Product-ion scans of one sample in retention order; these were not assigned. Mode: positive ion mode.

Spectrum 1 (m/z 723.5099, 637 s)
mz,intensity
87.045,19
99.082,15
117.089,11
200.114,16
233.172,10
243.158,10
257.148,10
258.158,12
267.182,11
302.210,13
337.109,10
437.780,11
685.444,100
686.442,37
698.165,10
706.163,42
706.493,66
706.717,12
706.820,37
707.465,10
709.741,12
720.955,13
721.512,29
721.597,14
721.845,25

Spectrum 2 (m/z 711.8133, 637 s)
mz,intensity
101.062,11
117.090,18
118.096,10
236.161,9
267.179,9
273.189,18
317.208,9
319.198,9
337.100,12
365.135,59
365.860,9
366.144,100
367.145,31
429.280,11
443.295,8
447.298,11
533.337,9
649.405,13
686.818,10
707.161,15
707.491,20
707.828,32
708.155,67
708.492,34
708.544,11
708.842,12
709.485,10
709.506,11
709.838,17

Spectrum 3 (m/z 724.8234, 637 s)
mz,intensity
81.030,4
87.044,11
115.075,5
175.133,4
186.110,4
235.167,4
273.188,4
291.219,4
295.858,4
305.881,4
420.884,3
525.853,4
592.375,4
664.447,4
685.434,62
686.441,34
687.434,6
706.149,63
706.484,61
706.820,43
707.152,13
707.493,5
721.501,14
721.840,5
722.497,9
723.160,15
724.820,100

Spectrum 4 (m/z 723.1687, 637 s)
mz,intensity
87.045,22
115.076,10
117.091,10
157.125,10
209.260,9
272.170,10
316.706,11
337.111,12
365.130,13
503.330,8
563.382,9
583.383,9
608.406,9
640.418,9
672.204,9
685.435,100
686.440,33
687.440,11
706.147,51
706.482,30
706.817,10
707.148,10
719.080,11
720.487,21
721.136,14
721.171,18
721.494,28
723.167,33

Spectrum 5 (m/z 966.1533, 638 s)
mz,intensity
131.031,7
157.126,10
184.882,9
199.098,7
259.050,8
301.162,7
321.990,8
355.280,10
436.094,8
516.232,8
620.971,8
622.066,12
706.491,11
706.808,9
725.130,11
803.203,10
803.562,16
811.588,10
869.557,12
874.921,9
919.611,10
921.974,9
922.634,7
930.094,10
931.638,10
942.643,11
943.643,8
961.707,13
962.190,11
962.670,22
963.178,30
963.661,12
963.702,13
964.196,16
964.254,14
966.158,100

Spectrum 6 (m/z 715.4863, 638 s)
mz,intensity
87.043,25
99.080,15
100.126,11
108.084,10
117.090,20
165.135,10
186.124,11
267.169,11
306.299,11
337.109,30
351.244,15
380.247,22
387.228,13
438.330,12
460.992,11
487.330,11
496.332,15
503.305,11
563.360,13
647.464,13
682.642,12
711.060,12
711.470,34
711.579,12
711.816,44
712.145,42
712.479,58
712.578,13
712.807,38
712.985,37
713.471,19
713.832,25
715.480,100

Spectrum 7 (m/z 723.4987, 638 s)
mz,intensity
87.044,37
101.073,9
117.091,16
157.121,10
175.130,12
200.118,10
233.175,9
247.820,11
409.265,14
447.292,11
685.378,12
685.435,100
686.395,10
686.435,16
706.147,73
706.481,43
706.825,13
719.501,10
720.824,15
721.147,17
721.484,36
723.509,51

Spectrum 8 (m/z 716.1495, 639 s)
mz,intensity
81.029,12
115.077,12
157.118,19
200.119,17
203.124,12
215.142,16
235.158,20
273.185,19
325.900,15
337.103,24
338.105,19
388.241,14
398.308,13
408.255,11
410.266,11
415.286,10
428.273,11
445.272,11
447.292,11
503.324,20
530.347,14
582.390,14
606.394,11
701.150,11
712.481,29
713.478,14
713.835,36
714.155,14
714.492,21
716.156,100

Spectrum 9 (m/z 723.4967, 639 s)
mz,intensity
87.044,64
99.080,18
175.132,12
233.170,16
244.163,12
305.202,16
337.109,17
495.324,13
621.403,12
679.451,12
685.429,100
686.442,37
706.147,56
706.488,40
706.831,28
717.469,11
720.479,17
721.465,19
721.516,33
721.845,21
723.501,61

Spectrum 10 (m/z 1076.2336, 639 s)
mz,intensity
87.040,5
115.068,3
145.085,4
159.036,3
173.014,3
194.094,4
203.127,7
204.069,4
222.984,5
261.165,5
320.214,4
356.065,4
359.206,4
368.965,3
467.008,4
610.072,3
626.361,3
737.485,4
822.353,3
835.559,8
844.581,3
874.088,3
1024.247,5
1047.719,11
1048.234,9
1048.738,7
1052.713,4
1053.717,4
1054.229,4
1068.376,4
1068.720,4
1072.970,4
1073.240,16
1073.754,16
1074.243,18
1076.227,100

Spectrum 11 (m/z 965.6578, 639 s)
mz,intensity
87.042,7
157.121,13
175.114,7
205.075,7
209.117,7
215.159,7
284.857,9
290.960,7
382.897,7
393.048,7
634.363,10
675.956,11
720.195,9
725.177,11
732.613,9
740.853,11
799.035,7
802.887,20
803.542,8
838.584,9
861.268,13
867.294,12
896.220,8
899.618,7
918.635,8
921.622,7
922.609,9
942.647,12
943.154,15
944.630,10
961.171,23
961.653,13
962.698,11
963.179,24
963.683,48
965.659,100

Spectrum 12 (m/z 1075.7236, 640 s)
mz,intensity
80.947,4
87.044,16
145.087,3
158.962,3
200.120,6
303.060,3
362.923,3
524.236,4
559.341,4
573.355,4
603.433,5
706.835,5
725.161,4
790.641,6
793.525,4
980.681,3
989.167,4
1007.578,3
1037.070,4
1037.460,3
1047.736,19
1048.233,7
1048.737,10
1053.227,6
1071.242,4
1072.287,3
1072.751,5
1073.013,4
1073.082,3
1073.249,17
1073.731,23
1074.166,5
1075.726,100

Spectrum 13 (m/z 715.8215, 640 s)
mz,intensity
81.033,9
87.044,9
99.081,13
117.089,22
132.991,8
200.121,13
291.216,8
305.876,10
337.102,14
353.899,10
364.257,10
389.247,9
393.301,8
394.257,9
423.783,8
438.793,14
447.307,10
466.297,9
503.320,8
526.356,9
649.417,16
661.097,9
672.986,9
712.466,28
712.808,10
712.960,13
713.472,9
713.521,9
713.825,16
714.170,11
715.819,100

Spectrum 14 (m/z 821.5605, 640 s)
mz,intensity
81.031,17
87.045,51
101.095,19
157.121,17
258.166,19
313.194,19
341.191,27
409.269,26
451.272,18
496.342,23
693.285,16
706.152,22
706.191,22
706.844,26
724.846,17
725.120,17
749.490,32
771.509,30
795.530,17
802.888,100
803.232,98
803.550,55
803.609,23
803.894,36
804.562,31
806.558,22
806.878,17
818.214,31
818.572,74
818.834,16
818.898,41
819.588,22
819.900,60

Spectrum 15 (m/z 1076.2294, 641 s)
mz,intensity
175.135,3
186.122,2
226.950,4
229.773,3
275.017,2
341.198,2
429.281,2
461.309,2
621.407,2
705.794,2
706.158,3
706.466,2
707.483,3
803.229,3
848.293,2
851.574,2
853.530,2
853.617,2
1002.312,2
1047.724,11
1048.238,5
1048.684,3
1049.238,6
1052.735,4
1053.226,5
1053.742,3
1054.229,3
1066.009,2
1071.801,2
1072.267,3
1073.249,22
1073.614,4
1073.749,12
1074.007,4
1074.253,15
1076.226,100

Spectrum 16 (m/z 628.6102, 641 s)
mz,intensity
182.153,2
308.296,31
309.296,4
319.315,3
321.328,65
322.272,2
322.329,11
323.337,4
563.371,2
625.390,2
626.605,5
628.614,100

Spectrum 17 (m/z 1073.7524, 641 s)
mz,intensity
81.039,13
87.044,46
133.088,12
157.123,13
197.115,13
200.128,14
203.134,34
226.954,12
230.148,12
243.269,12
264.021,14
354.968,22
365.023,16
559.524,14
680.450,17
687.479,18
711.751,13
737.521,16
760.922,12
787.553,13
803.541,13
853.908,13
861.587,12
909.611,15
911.456,12
928.347,12
969.679,21
996.688,14
1008.406,12
1047.701,13
1053.221,25
1053.716,17
1054.236,18
1060.140,16
1071.275,24
1073.760,100

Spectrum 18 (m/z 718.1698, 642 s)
mz,intensity
81.029,9
87.044,31
117.090,13
157.126,8
175.136,11
229.140,7
247.832,8
271.213,7
291.220,7
313.196,7
317.893,7
337.107,8
338.114,6
345.226,7
350.722,7
363.249,9
387.241,9
394.732,9
408.264,7
437.280,11
438.289,8
466.294,8
563.381,8
660.447,6
679.455,9
714.499,13
714.816,9
715.485,100
715.818,94
716.151,79
716.484,23
716.571,7

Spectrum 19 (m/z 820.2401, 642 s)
mz,intensity
87.044,57
117.090,42
203.128,26
302.219,24
365.141,26
533.327,29
563.379,28
612.439,21
612.937,21
672.464,24
680.492,22
685.437,30
706.147,40
706.481,73
706.808,27
793.539,21
802.889,33
803.174,27
803.219,67
803.560,36
816.065,58
816.571,45
817.552,30
818.049,22
818.201,27
818.246,61
818.386,21
818.560,50
818.596,63
820.231,100

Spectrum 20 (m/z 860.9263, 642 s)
mz,intensity
99.082,9
117.090,12
215.158,8
273.181,8
337.104,13
351.227,10
380.248,12
380.740,7
445.273,9
479.992,8
505.334,9
549.414,7
583.881,8
587.554,7
621.432,9
680.469,8
698.959,8
726.508,8
795.546,8
802.868,15
802.916,8
803.215,36
803.553,34
803.869,13
807.039,9
853.601,9
856.317,7
856.940,8
857.235,8
857.615,7
858.058,11
858.556,9
858.605,9
858.897,7
859.282,21
860.928,100

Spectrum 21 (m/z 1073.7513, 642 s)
mz,intensity
87.046,24
99.079,18
158.966,10
203.128,27
233.181,9
270.145,10
286.991,10
320.228,11
359.210,10
427.269,9
445.241,9
531.319,10
631.390,11
706.133,9
724.813,10
725.478,10
793.518,11
803.265,10
823.222,10
832.888,13
911.639,12
977.939,12
1019.122,13
1027.042,12
1027.700,9
1046.098,10
1048.258,9
1050.830,14
1052.722,31
1053.193,10
1069.746,9
1071.000,13
1071.266,16
1071.345,11
1071.799,13
1073.742,100

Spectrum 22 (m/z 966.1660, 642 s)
mz,intensity
215.165,12
226.874,7
226.952,13
353.894,9
373.001,8
486.325,8
538.838,7
588.557,9
590.983,8
640.921,8
664.800,8
680.439,8
686.804,8
706.469,9
783.376,7
803.158,8
803.554,12
821.903,9
921.624,10
923.123,8
931.117,8
942.678,19
943.155,10
943.674,10
944.658,8
946.328,10
947.646,11
952.631,7
961.682,11
962.196,8
962.658,18
963.440,8
963.640,13
963.683,14
964.191,21
966.169,100

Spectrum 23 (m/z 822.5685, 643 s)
mz,intensity
87.044,21
99.081,5
108.091,5
115.071,6
157.124,5
200.121,5
258.160,5
287.185,6
337.109,5
422.277,4
429.278,4
525.350,5
626.297,6
724.834,5
759.542,4
777.538,6
794.530,5
795.553,6
798.215,5
802.895,19
803.229,35
803.558,21
803.902,8
804.564,5
818.565,8
818.895,6
819.105,5
819.229,14
819.826,4
819.899,14
820.231,23
820.571,42
820.919,27
822.561,100

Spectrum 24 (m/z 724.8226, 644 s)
mz,intensity
81.031,5
87.044,14
99.079,3
117.088,9
157.120,4
175.132,4
215.151,3
255.161,3
272.182,5
305.875,3
331.227,4
351.231,4
389.254,5
438.287,5
447.295,3
496.834,4
563.369,3
583.401,3
679.461,6
685.436,20
686.448,5
706.149,12
706.483,9
706.817,7
707.156,4
721.497,4
722.500,4
723.165,13
724.819,100

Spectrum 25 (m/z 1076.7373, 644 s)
mz,intensity
87.045,7
99.080,2
101.092,3
139.071,2
157.114,3
175.064,2
175.127,3
203.128,2
229.146,2
337.102,3
404.911,2
574.209,3
680.459,2
707.455,2
726.170,3
737.511,2
795.526,3
912.656,3
939.621,3
1030.666,2
1047.691,3
1047.729,3
1048.222,5
1048.750,3
1052.738,4
1053.204,3
1053.749,5
1054.207,4
1073.193,2
1073.249,13
1073.751,17
1074.166,2
1074.261,10
1074.748,10
1075.035,2
1076.741,100

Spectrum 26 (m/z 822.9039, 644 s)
mz,intensity
175.136,7
203.128,13
229.151,8
233.175,7
330.713,8
341.198,8
363.910,9
371.237,9
380.244,7
429.316,8
447.295,10
467.308,9
487.323,9
530.342,8
706.470,6
724.826,7
777.531,10
786.537,8
802.887,30
803.222,61
803.563,41
803.892,14
804.236,7
807.887,8
819.239,8
819.455,8
819.593,7
819.893,19
820.232,42
820.410,13
820.567,38
820.918,27
821.047,12
821.250,45
822.897,100

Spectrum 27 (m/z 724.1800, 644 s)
mz,intensity
87.044,76
99.082,24
117.091,49
175.134,34
206.143,16
215.146,19
233.172,32
244.165,19
255.156,17
267.178,21
305.874,25
313.198,19
315.203,16
331.215,18
389.248,20
438.288,22
447.292,22
496.329,24
505.338,19
685.436,92
686.436,46
706.152,29
706.486,26
721.510,30
722.499,17
724.180,100

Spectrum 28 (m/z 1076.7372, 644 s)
mz,intensity
87.044,6
113.998,2
145.085,2
186.126,2
231.054,2
341.182,2
354.018,2
506.339,3
621.409,3
679.458,3
680.455,3
724.854,3
796.536,3
854.609,6
855.582,2
912.651,2
973.674,2
990.212,2
996.204,2
998.571,2
1025.699,3
1047.738,5
1051.847,2
1052.715,3
1053.229,8
1053.712,3
1054.241,3
1072.762,2
1073.246,15
1073.370,2
1073.757,13
1073.954,2
1074.143,2
1074.252,14
1074.771,13
1076.741,100

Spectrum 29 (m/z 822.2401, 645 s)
mz,intensity
81.031,4
87.042,5
115.076,7
204.131,4
338.106,5
365.131,7
431.293,4
436.988,4
447.303,7
496.310,5
553.868,4
583.408,4
670.942,4
677.463,4
685.442,5
706.482,4
728.496,4
802.888,14
803.220,13
803.550,5
803.876,6
806.228,5
818.563,7
818.899,5
819.252,6
819.894,18
820.048,4
820.247,13
820.565,38
822.229,100

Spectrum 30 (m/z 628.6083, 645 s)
mz,intensity
117.090,3
226.950,3
308.296,25
309.296,6
319.309,4
321.327,59
322.331,11
323.337,4
347.345,2
559.519,2
609.246,2
609.654,2
625.911,3
626.601,7
626.908,2
628.613,100

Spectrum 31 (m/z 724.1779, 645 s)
mz,intensity
81.031,50
87.043,97
99.080,32
117.091,66
175.131,54
186.122,31
267.179,43
351.224,32
363.911,32
380.248,41
389.254,65
417.244,32
467.304,28
496.331,31
525.352,32
563.380,28
583.391,39
679.452,32
685.438,100
686.432,37
721.506,40
721.849,29
724.168,89

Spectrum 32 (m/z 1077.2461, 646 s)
mz,intensity
81.032,4
87.045,7
203.120,2
242.155,3
291.212,4
313.193,3
389.252,2
447.298,2
679.461,6
680.455,2
693.416,2
725.497,3
734.862,3
795.536,2
853.584,2
1047.750,4
1048.753,2
1052.716,6
1053.222,4
1053.729,4
1073.253,10
1073.642,4
1073.748,18
1074.153,4
1074.268,24
1074.770,19
1075.260,6
1075.318,5
1075.583,4
1075.725,70
1077.248,100

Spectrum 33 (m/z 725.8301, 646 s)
mz,intensity
87.045,2
101.095,2
117.091,3
175.132,2
186.125,2
200.120,2
244.165,2
267.177,2
273.185,2
305.872,4
306.207,2
325.217,2
363.915,3
364.247,2
409.268,2
438.289,3
447.293,2
496.327,2
505.340,2
679.457,2
685.434,7
686.433,3
706.146,2
706.482,2
718.508,2
723.160,4
723.500,6
723.843,9
724.178,13
725.831,100

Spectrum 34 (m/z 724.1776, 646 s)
mz,intensity
87.044,27
99.079,18
101.098,15
117.089,32
175.132,29
233.177,18
273.186,22
389.254,36
438.283,15
496.321,16
505.334,40
525.345,16
554.373,19
563.376,21
583.391,20
603.413,16
621.406,20
679.460,20
685.438,68
686.448,19
722.183,16
722.521,15
724.175,100

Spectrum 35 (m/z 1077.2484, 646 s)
mz,intensity
101.096,3
117.088,5
145.083,2
507.109,2
514.321,2
563.381,2
621.416,3
679.457,3
737.506,3
795.557,3
796.508,2
796.551,2
892.809,3
911.592,2
951.691,2
969.670,4
970.663,4
994.692,3
1011.675,2
1011.996,2
1027.710,3
1048.208,3
1052.623,2
1052.727,2
1053.181,2
1053.705,4
1055.243,3
1073.269,12
1073.733,5
1074.258,16
1074.667,2
1074.771,13
1075.280,12
1075.587,2
1075.724,60
1077.243,100

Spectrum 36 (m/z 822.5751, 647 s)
mz,intensity
81.030,4
99.080,5
101.096,5
132.985,4
167.111,4
296.174,5
371.236,5
380.220,5
467.300,8
525.353,6
525.853,4
583.391,3
584.390,4
625.406,4
660.449,4
679.441,4
706.140,4
737.505,5
786.534,4
795.552,6
802.885,13
803.124,4
803.218,11
803.483,3
803.563,10
803.890,4
806.546,4
816.990,3
818.873,4
819.230,6
819.902,11
820.224,12
820.567,35
820.917,20
821.050,10
822.564,100

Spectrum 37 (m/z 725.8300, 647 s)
mz,intensity
81.030,2
87.042,2
115.075,1
117.089,2
175.132,2
186.124,2
233.176,2
244.164,2
273.193,2
305.870,3
325.217,3
389.254,2
409.263,1
438.286,3
447.288,2
467.307,1
496.330,2
505.331,3
525.352,2
621.416,2
679.454,2
685.428,4
686.436,2
718.511,1
722.522,1
723.165,3
723.500,3
723.840,8
724.179,9
725.829,100

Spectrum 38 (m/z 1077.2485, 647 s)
mz,intensity
81.029,2
133.083,2
158.964,1
186.122,2
226.946,3
273.182,1
389.249,1
505.331,1
563.373,5
564.374,2
679.473,3
737.520,2
795.541,3
796.543,2
797.550,2
853.579,2
854.566,1
880.591,2
911.632,4
912.613,2
918.599,1
957.754,2
1023.688,2
1038.998,1
1047.725,2
1053.232,3
1053.725,3
1069.582,1
1073.247,7
1073.744,6
1074.263,8
1074.771,11
1075.290,5
1075.644,3
1075.726,38
1077.246,100

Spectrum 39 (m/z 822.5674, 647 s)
mz,intensity
81.031,4
87.043,7
99.079,4
101.096,3
117.090,5
267.181,3
283.277,3
302.228,3
313.197,3
360.263,3
409.261,4
447.293,3
496.327,3
554.377,4
583.384,5
641.445,4
679.463,3
725.495,3
737.509,3
786.016,3
795.524,3
802.885,6
803.215,8
803.554,6
803.869,3
806.181,3
806.885,3
818.586,6
818.884,6
819.550,4
819.599,5
819.884,12
820.232,11
820.571,10
820.913,17
822.562,100

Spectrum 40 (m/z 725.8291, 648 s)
mz,intensity
87.042,1
99.079,2
117.091,3
157.121,2
175.132,3
215.142,2
233.173,2
267.177,2
313.197,1
325.218,2
331.206,2
364.244,2
380.241,1
383.259,1
389.251,2
438.285,2
447.294,2
467.312,2
496.326,2
505.332,1
525.349,2
563.377,2
621.418,2
679.456,1
685.430,3
686.432,1
718.502,2
718.834,2
723.166,2
723.492,2
723.838,9
724.179,10
725.829,100

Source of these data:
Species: Homo sapiens
MS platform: maXis
Preparation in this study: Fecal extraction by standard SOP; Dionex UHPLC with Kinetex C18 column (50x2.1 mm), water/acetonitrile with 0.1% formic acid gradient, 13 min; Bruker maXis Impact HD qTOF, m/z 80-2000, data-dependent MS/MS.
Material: feces
Study: Danone fermentation study
